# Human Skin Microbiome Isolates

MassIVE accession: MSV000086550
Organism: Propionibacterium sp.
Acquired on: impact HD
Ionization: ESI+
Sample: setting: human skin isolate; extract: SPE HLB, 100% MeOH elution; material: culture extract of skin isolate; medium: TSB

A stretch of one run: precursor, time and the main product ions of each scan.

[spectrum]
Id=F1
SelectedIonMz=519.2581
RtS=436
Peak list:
90.9481 ... 1
104.9641 ... 2
184.8689 ... 5
252.8622 ... 2
517.3724 ... 6
517.4503 ... 2
519.2587 ... 100

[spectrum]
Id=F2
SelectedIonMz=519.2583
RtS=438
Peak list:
132.9644 ... 1
184.8682 ... 4
516.3689 ... 3
517.2686 ... 1
517.3185 ... 2
517.3807 ... 3
517.4313 ... 1
519.2585 ... 100

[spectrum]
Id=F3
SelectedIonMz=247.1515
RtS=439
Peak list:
83.0295 ... 7
107.0322 ... 4
124.0612 ... 100
125.0637 ... 4
148.0636 ... 23
165.0928 ... 12

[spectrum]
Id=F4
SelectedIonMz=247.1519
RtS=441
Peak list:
107.0329 ... 7
124.0610 ... 100
125.0644 ... 7
148.0637 ... 32
165.0907 ... 10

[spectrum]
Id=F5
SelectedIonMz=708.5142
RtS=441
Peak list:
311.2808 ... 6
439.2019 ... 16
459.1981 ... 10
495.2614 ... 87
496.2653 ... 37
551.3262 ... 100
552.3322 ... 45
553.3315 ... 13
607.3898 ... 67
608.3949 ... 36
609.2932 ... 7
609.3889 ... 7
663.4546 ... 49
664.4567 ... 31
665.4645 ... 7
705.4545 ... 6
705.5209 ... 7
706.3748 ... 8

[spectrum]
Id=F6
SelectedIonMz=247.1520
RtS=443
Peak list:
83.0301 ... 7
107.0330 ... 12
124.0612 ... 100
125.0644 ... 6
148.0642 ... 24
165.0922 ... 5

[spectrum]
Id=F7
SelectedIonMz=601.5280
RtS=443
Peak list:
90.9461 ... 3
104.9625 ... 3
158.9419 ... 3
172.9578 ... 2
175.0137 ... 3
214.9511 ... 2
226.9359 ... 2
228.9650 ... 2
519.2563 ... 17
520.2590 ... 7
598.3988 ... 2
598.4846 ... 2
599.2779 ... 2
599.5146 ... 8
601.5273 ... 100

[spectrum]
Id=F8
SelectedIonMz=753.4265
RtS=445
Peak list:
88.0820 ... 20
685.4362 ... 100
686.4395 ... 57
687.4422 ... 12

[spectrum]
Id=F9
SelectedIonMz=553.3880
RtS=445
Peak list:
298.3349 ... 5
313.1688 ... 12
550.6262 ... 100
551.6311 ... 47
553.3848 ... 5

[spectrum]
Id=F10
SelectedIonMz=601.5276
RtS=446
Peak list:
104.9642 ... 3
158.9412 ... 2
186.9767 ... 2
200.9352 ... 2
284.8073 ... 1
313.3119 ... 1
519.2602 ... 13
520.2618 ... 9
521.2639 ... 2
598.3990 ... 2
598.4896 ... 2
599.3598 ... 2
599.5046 ... 6
601.5272 ... 100

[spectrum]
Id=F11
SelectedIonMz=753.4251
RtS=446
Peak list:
88.0824 ... 23
685.4388 ... 100
686.4401 ... 61
687.4491 ... 11

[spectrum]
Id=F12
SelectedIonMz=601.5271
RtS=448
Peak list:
90.9464 ... 1
107.9374 ... 1
184.8691 ... 2
194.0954 ... 1
519.2598 ... 13
520.2619 ... 5
598.4858 ... 2
599.4061 ... 1
599.4469 ... 2
599.5068 ... 5
601.5271 ... 100

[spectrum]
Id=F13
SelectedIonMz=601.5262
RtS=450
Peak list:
90.9463 ... 1
123.0142 ... 1
132.9605 ... 1
172.9575 ... 1
177.0278 ... 1
184.8688 ... 2
186.9750 ... 1
209.9274 ... 1
497.2708 ... 2
519.2571 ... 14
520.2648 ... 8
521.2701 ... 2
580.3304 ... 1
581.3328 ... 1
598.3817 ... 1
599.4342 ... 1
599.5089 ... 5
601.5283 ... 100

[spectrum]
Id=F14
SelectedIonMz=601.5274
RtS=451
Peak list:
104.9667 ... 1
172.9592 ... 2
179.0845 ... 1
184.8669 ... 3
209.9228 ... 1
240.9548 ... 1
254.9671 ... 1
271.0783 ... 1
519.2600 ... 19
520.2615 ... 8
521.2617 ... 2
581.3190 ... 1
598.3979 ... 3
598.9077 ... 1
599.3694 ... 2
599.4619 ... 2
599.5102 ... 4
601.5274 ... 100

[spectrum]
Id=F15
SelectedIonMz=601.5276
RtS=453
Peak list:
104.9635 ... 3
123.0119 ... 2
132.9629 ... 2
172.9578 ... 2
184.8680 ... 4
196.9751 ... 2
320.2433 ... 2
519.2593 ... 27
520.2635 ... 8
598.4061 ... 2
598.4858 ... 2
599.3115 ... 2
599.4147 ... 2
599.5032 ... 6
599.5345 ... 6
599.8992 ... 2
601.5281 ... 100

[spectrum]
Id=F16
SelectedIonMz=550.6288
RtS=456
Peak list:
90.9463 ... 4
104.9657 ... 4
137.0324 ... 1
172.9579 ... 2
175.0117 ... 1
184.8677 ... 3
186.9766 ... 2
229.1357 ... 2
240.9571 ... 2
270.2316 ... 1
298.3355 ... 6
299.3348 ... 2
407.1962 ... 1
483.2502 ... 1
493.2796 ... 1
548.2917 ... 2
548.4269 ... 2
550.6279 ... 100

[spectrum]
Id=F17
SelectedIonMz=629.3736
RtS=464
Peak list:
158.9424 ... 2
172.9579 ... 5
175.0141 ... 2
184.8716 ... 2
186.9748 ... 2
214.9550 ... 3
240.9504 ... 5
514.2535 ... 3
515.2623 ... 2
519.2581 ... 2
572.4964 ... 2
626.3458 ... 3
626.5296 ... 3
627.3197 ... 2
627.4112 ... 2
627.4809 ... 2
627.5422 ... 14
629.3723 ... 100

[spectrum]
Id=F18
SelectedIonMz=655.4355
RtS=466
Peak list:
445.2672 ... 34
446.2749 ... 8
460.2901 ... 100
461.2942 ... 36
462.3006 ... 7
519.2584 ... 16
520.2623 ... 5
655.4339 ... 87

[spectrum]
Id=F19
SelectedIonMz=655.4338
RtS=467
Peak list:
158.9423 ... 6
172.9596 ... 6
186.9767 ... 9
240.9509 ... 6
255.1222 ... 8
283.2518 ... 5
417.2353 ... 8
439.1992 ... 6
445.2651 ... 38
446.2686 ... 15
460.2900 ... 100
461.2926 ... 38
462.3045 ... 8
519.2562 ... 59
520.2617 ... 20
521.2670 ... 9
551.3265 ... 5
655.4337 ... 92

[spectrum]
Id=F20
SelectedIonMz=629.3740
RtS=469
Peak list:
80.9163 ... 7
104.9653 ... 8
123.0153 ... 7
158.9431 ... 15
172.9601 ... 16
177.0338 ... 5
186.9771 ... 6
200.9346 ... 7
226.9394 ... 7
237.0934 ... 6
240.9572 ... 11
474.3134 ... 8
586.4385 ... 6
626.5355 ... 9
627.3257 ... 7
627.5396 ... 29
629.3715 ... 100

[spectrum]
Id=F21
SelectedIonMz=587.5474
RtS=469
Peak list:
104.9647 ... 3
184.8706 ... 2
437.1883 ... 2
519.2585 ... 55
520.2640 ... 19
521.2641 ... 7
585.4456 ... 6
585.5312 ... 4
587.5475 ... 100

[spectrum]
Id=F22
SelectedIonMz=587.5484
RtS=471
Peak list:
104.9663 ... 5
172.9607 ... 5
474.3104 ... 7
519.2582 ... 66
520.2640 ... 23
521.2587 ... 3
585.4508 ... 5
585.5220 ... 4
587.5475 ... 100

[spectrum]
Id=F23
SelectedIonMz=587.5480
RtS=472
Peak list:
104.9637 ... 4
418.2438 ... 4
474.3047 ... 7
475.3120 ... 3
519.2585 ... 64
520.2607 ... 28
521.2620 ... 4
585.4492 ... 12
587.5480 ... 100

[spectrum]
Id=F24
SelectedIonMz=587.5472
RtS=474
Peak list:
104.9632 ... 3
418.2441 ... 6
474.3087 ... 21
475.3052 ... 6
519.2594 ... 71
520.2604 ... 28
521.2648 ... 3
530.3735 ... 6
585.4460 ... 23
585.5239 ... 6
587.5456 ... 100

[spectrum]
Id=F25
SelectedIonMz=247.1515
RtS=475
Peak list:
83.0278 ... 5
107.0329 ... 6
124.0614 ... 100
148.0639 ... 19
165.0916 ... 12

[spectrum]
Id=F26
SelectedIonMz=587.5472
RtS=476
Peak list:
104.9627 ... 5
172.9603 ... 4
474.3069 ... 3
519.2585 ... 75
520.2618 ... 25
521.2599 ... 4
585.4480 ... 33
587.5488 ... 100

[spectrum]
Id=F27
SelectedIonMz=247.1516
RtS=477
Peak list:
83.0283 ... 5
107.0316 ... 11
124.0611 ... 100
148.0644 ... 19
165.0923 ... 5

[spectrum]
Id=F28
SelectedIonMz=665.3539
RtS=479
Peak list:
104.9620 ... 5
156.9676 ... 4
172.9568 ... 4
186.9728 ... 5
214.9497 ... 5
226.9345 ... 5
283.2512 ... 60
284.2539 ... 6
311.2825 ... 49
312.2889 ... 10
495.2536 ... 4
519.2509 ... 12
531.4776 ... 10
532.4938 ... 5
595.4987 ... 3
663.3455 ... 6
663.4540 ... 7
665.3536 ... 100

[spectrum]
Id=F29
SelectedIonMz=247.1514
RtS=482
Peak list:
107.0325 ... 8
124.0613 ... 100
125.0664 ... 5
148.0630 ... 28
165.0917 ... 12

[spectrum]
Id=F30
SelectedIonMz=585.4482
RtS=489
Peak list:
90.9479 ... 3
172.9599 ... 4
497.2754 ... 3
519.2594 ... 58
520.2607 ... 15
521.2621 ... 3
529.3854 ... 11
583.3835 ... 4
583.4279 ... 3
585.4485 ... 100

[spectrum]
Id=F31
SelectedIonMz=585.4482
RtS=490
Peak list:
172.9604 ... 2
175.0129 ... 2
175.0538 ... 2
186.9777 ... 2
519.2578 ... 41
520.2606 ... 13
529.3823 ... 8
530.3904 ... 3
583.4303 ... 2
585.4471 ... 100

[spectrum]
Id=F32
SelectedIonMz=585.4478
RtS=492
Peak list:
104.9630 ... 6
172.9580 ... 5
519.2586 ... 100
520.2635 ... 26
521.2620 ... 7
585.4514 ... 66

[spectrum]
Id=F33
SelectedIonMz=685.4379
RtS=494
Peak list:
683.4233 ... 1
685.4376 ... 100

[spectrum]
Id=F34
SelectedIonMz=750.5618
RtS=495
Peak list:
88.0817 ... 25
685.4369 ... 100
686.4419 ... 35
687.4411 ... 5

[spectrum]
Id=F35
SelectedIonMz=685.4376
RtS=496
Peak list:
685.4376 ... 100

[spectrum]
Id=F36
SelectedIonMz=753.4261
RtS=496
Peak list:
88.0818 ... 20
685.4376 ... 100
686.4411 ... 46
687.4418 ... 10

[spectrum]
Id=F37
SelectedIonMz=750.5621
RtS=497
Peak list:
88.0818 ... 16
685.4368 ... 100
686.4418 ... 34
687.4435 ... 7

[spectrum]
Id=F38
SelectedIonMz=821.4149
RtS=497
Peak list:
685.4375 ... 100
686.4411 ... 50
687.4437 ... 11

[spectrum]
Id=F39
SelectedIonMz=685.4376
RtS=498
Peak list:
685.4377 ... 100

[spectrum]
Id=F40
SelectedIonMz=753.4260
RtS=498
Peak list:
88.0817 ... 11
685.4368 ... 100
686.4401 ... 50
687.4447 ... 12

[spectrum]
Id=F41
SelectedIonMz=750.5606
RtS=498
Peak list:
88.0818 ... 11
685.4371 ... 100
686.4398 ... 30
687.4431 ... 6

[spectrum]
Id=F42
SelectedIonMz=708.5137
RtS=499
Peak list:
439.2005 ... 17
440.1996 ... 5
495.2646 ... 100
496.2676 ... 29
497.2719 ... 6
551.3274 ... 86
552.3300 ... 37
553.3303 ... 5
607.3917 ... 60
608.3951 ... 34
609.3906 ... 6
663.4534 ... 40
664.4595 ... 25
665.4588 ... 4

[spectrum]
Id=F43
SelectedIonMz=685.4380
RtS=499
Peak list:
685.4377 ... 100

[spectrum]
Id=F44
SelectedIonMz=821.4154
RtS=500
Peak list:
685.4376 ... 100
686.4416 ... 52
687.4431 ... 11

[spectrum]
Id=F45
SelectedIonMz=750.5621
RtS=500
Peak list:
88.0818 ... 10
685.4370 ... 100
686.4412 ... 34
687.4446 ... 7

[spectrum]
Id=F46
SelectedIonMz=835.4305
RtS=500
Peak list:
173.0580 ... 5
685.4384 ... 100
686.4410 ... 51
687.4438 ... 13

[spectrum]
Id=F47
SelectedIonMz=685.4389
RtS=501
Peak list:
685.4382 ... 100

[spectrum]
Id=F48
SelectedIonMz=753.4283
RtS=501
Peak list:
88.0820 ... 10
685.4387 ... 100
686.4416 ... 49
687.4440 ... 13

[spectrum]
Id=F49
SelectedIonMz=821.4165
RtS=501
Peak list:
685.4379 ... 100
686.4412 ... 53
687.4434 ... 13

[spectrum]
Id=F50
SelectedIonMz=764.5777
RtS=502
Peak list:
101.0425 ... 21
102.0994 ... 83
103.1031 ... 8
685.4377 ... 100
686.4427 ... 33
687.4448 ... 7

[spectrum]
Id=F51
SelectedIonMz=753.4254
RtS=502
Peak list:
88.0821 ... 12
685.4371 ... 100
686.4395 ... 55
687.4431 ... 12

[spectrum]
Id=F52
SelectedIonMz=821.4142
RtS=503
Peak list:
685.4378 ... 100
686.4409 ... 49
687.4449 ... 13

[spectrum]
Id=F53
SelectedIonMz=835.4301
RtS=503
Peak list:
685.4363 ... 100
686.4415 ... 49
687.4404 ... 13

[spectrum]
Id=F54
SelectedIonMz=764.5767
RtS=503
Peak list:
101.0416 ... 12
102.0998 ... 66
103.1027 ... 6
685.4364 ... 100
686.4403 ... 32
687.4418 ... 8

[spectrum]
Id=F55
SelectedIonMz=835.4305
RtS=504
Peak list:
685.4363 ... 100
686.4398 ... 55
687.4434 ... 15

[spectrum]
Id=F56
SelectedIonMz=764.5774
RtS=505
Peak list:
101.0418 ... 9
102.0993 ... 80
103.1024 ... 4
685.4363 ... 100
686.4394 ... 34
687.4373 ... 5

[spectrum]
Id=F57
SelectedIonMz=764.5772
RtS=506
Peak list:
101.0417 ... 9
102.0993 ... 82
103.1029 ... 8
685.4363 ... 100
686.4382 ... 32
687.4418 ... 6

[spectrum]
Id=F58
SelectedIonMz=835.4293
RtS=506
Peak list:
685.4379 ... 100
686.4409 ... 47
687.4409 ... 11

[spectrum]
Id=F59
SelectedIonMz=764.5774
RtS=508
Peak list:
101.0422 ... 12
102.0991 ... 92
103.1023 ... 7
685.4384 ... 100
686.4434 ... 31
687.4495 ... 6

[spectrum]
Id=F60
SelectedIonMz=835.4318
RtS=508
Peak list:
685.4365 ... 100
686.4401 ... 50
687.4433 ... 11
